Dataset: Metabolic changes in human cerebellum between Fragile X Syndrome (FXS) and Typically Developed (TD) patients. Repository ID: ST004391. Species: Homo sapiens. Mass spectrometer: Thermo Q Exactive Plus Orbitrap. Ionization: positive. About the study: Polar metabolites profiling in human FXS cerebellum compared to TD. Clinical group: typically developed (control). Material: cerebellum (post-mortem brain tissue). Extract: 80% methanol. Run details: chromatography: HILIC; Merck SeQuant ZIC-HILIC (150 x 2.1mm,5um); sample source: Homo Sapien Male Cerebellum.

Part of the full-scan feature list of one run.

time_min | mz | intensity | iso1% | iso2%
10.81 | 100.112 | 6.7e5 | - | -
10.84 | 171.149 | 3.4e6 | - | -
10.84 | 156.991 | 1.9e6 | - | -
10.86 | 88.076 | 5.0e6 | - | -
10.86 | 75.100 | 3.6e5 | - | -
10.96 | 74.097 | 7.1e6 | - | -
11.01 | 86.097 | 2.2e5 | - | -
11.25 | 189.160 | 1.8e5 | - | -
11.32 | 88.076 | 5.2e6 | - | -
11.42 | 171.149 | 3.4e6 | - | -
11.52 | 116.071 | 3.5e5 | - | -
11.54 | 988.584 | 4.6e5 | - | -
11.54 | 988.879 | 3.2e5 | 16 | -
11.57 | 133.097 | 3.9e5 | - | -
11.57 | 988.702 | 3.6e5 | 12 | -
11.57 | 933.831 | 1.9e5 | - | -
11.59 | 988.761 | 2.9e5 | - | -
11.59 | 988.408 | 2.4e5 | - | -
11.62 | 988.643 | 5.3e5 | 18 | -
11.62 | 988.525 | 4.2e5 | - | -
11.62 | 988.820 | 3.9e5 | - | -
11.64 | 156.991 | 2.1e6 | - | -
11.64 | 988.467 | 2.7e5 | - | -
11.66 | 988.348 | 1.9e5 | - | -
11.76 | 161.128 | 5.0e5 | 8 | -
11.76 | 933.552 | 1.8e5 | - | -
11.81 | 171.149 | 3.4e6 | - | -
11.95 | 74.097 | 7.4e6 | - | -
11.95 | 158.986 | 8.3e5 | - | -
12.00 | 88.076 | 5.2e6 | - | -
12.00 | 132.077 | 1.7e5 | - | -
12.10 | 83.061 | 3.2e5 | - | -
12.27 | 74.097 | 7.7e6 | - | -
12.27 | 115.964 | 4.9e5 | - | -
12.29 | 137.071 | 3.1e5 | - | -
12.34 | 88.076 | 5.0e6 | - | -
12.34 | 130.086 | 3.9e5 | - | -
12.37 | 171.149 | 3.6e6 | - | -
12.39 | 88.076 | 5.4e6 | - | -
12.49 | 232.165 | 4.9e5 | 13 | -
12.51 | 130.086 | 1.5e6 | 7 | -
12.54 | 147.113 | 3.3e6 | 7 | -
12.54 | 250.051 | 7.0e5 | 8 | 8
12.54 | 84.081 | 4.2e5 | 7 | -
12.54 | 246.181 | 1.7e5 | - | -
12.54 | 191.077 | 1.7e5 | - | -
12.56 | 191.103 | 2.9e5 | - | -
12.58 | 89.079 | 2.7e5 | - | -
12.61 | 171.149 | 3.6e6 | - | -
12.61 | 156.991 | 1.9e6 | - | -
12.66 | 74.097 | 7.6e6 | - | -
12.73 | 100.112 | 6.3e5 | - | -
12.75 | 171.149 | 3.5e6 | - | -
12.78 | 156.991 | 1.9e6 | - | -
12.80 | 322.077 | 5.3e5 | 12 | -
12.80 | 344.059 | 2.0e5 | - | -
12.87 | 74.097 | 7.7e6 | - | -
12.95 | 219.109 | 2.3e5 | - | -
13.00 | 175.119 | 1.3e7 | 7 | -
13.00 | 197.101 | 3.5e5 | 8 | -
13.00 | 176.116 | 2.0e5 | - | -
13.02 | 171.149 | 3.6e6 | - | -
13.04 | 100.112 | 6.3e5 | - | -
13.09 | 88.076 | 5.3e6 | - | -
13.09 | 156.991 | 1.9e6 | - | -
13.16 | 158.986 | 7.8e5 | - | -
13.24 | 171.149 | 3.6e6 | - | -
13.26 | 88.076 | 5.5e6 | - | -
13.29 | 75.100 | 4.3e5 | - | -
13.31 | 114.092 | 2.8e5 | 9 | -
13.38 | 88.076 | 5.1e6 | 5 | -
13.45 | 115.964 | 4.7e5 | - | -
13.50 | 74.097 | 7.8e6 | - | -
13.62 | 100.112 | 6.2e5 | - | -
13.70 | 74.097 | 7.7e6 | - | -
13.75 | 74.097 | 7.5e6 | - | -
13.75 | 88.076 | 5.5e6 | - | -
13.75 | 171.149 | 3.6e6 | - | -
13.77 | 100.112 | 6.0e5 | - | -
13.94 | 88.076 | 5.4e6 | - | -
13.94 | 156.991 | 1.9e6 | - | -
13.94 | 113.108 | 1.8e6 | - | -
13.94 | 100.112 | 6.4e5 | - | -
14.01 | 88.076 | 5.4e6 | - | -
14.01 | 115.964 | 4.9e5 | - | -
14.01 | 119.086 | 1.8e5 | 13 | -
14.23 | 88.076 | 5.4e6 | - | -
14.23 | 146.081 | 2.2e5 | - | -
14.28 | 74.097 | 7.5e6 | - | -
14.28 | 100.112 | 6.3e5 | - | -
14.28 | 114.092 | 2.8e5 | - | -
14.33 | 171.149 | 3.7e6 | - | -
14.35 | 114.092 | 3.0e5 | - | -
14.42 | 74.097 | 7.4e6 | - | -
14.50 | 115.964 | 4.6e5 | - | -
14.52 | 100.112 | 6.2e5 | - | -
14.54 | 74.097 | 8.2e6 | 5 | -
14.62 | 171.149 | 3.6e6 | - | -
14.62 | 113.108 | 1.8e6 | - | -
14.62 | 90.092 | 5.5e5 | - | -
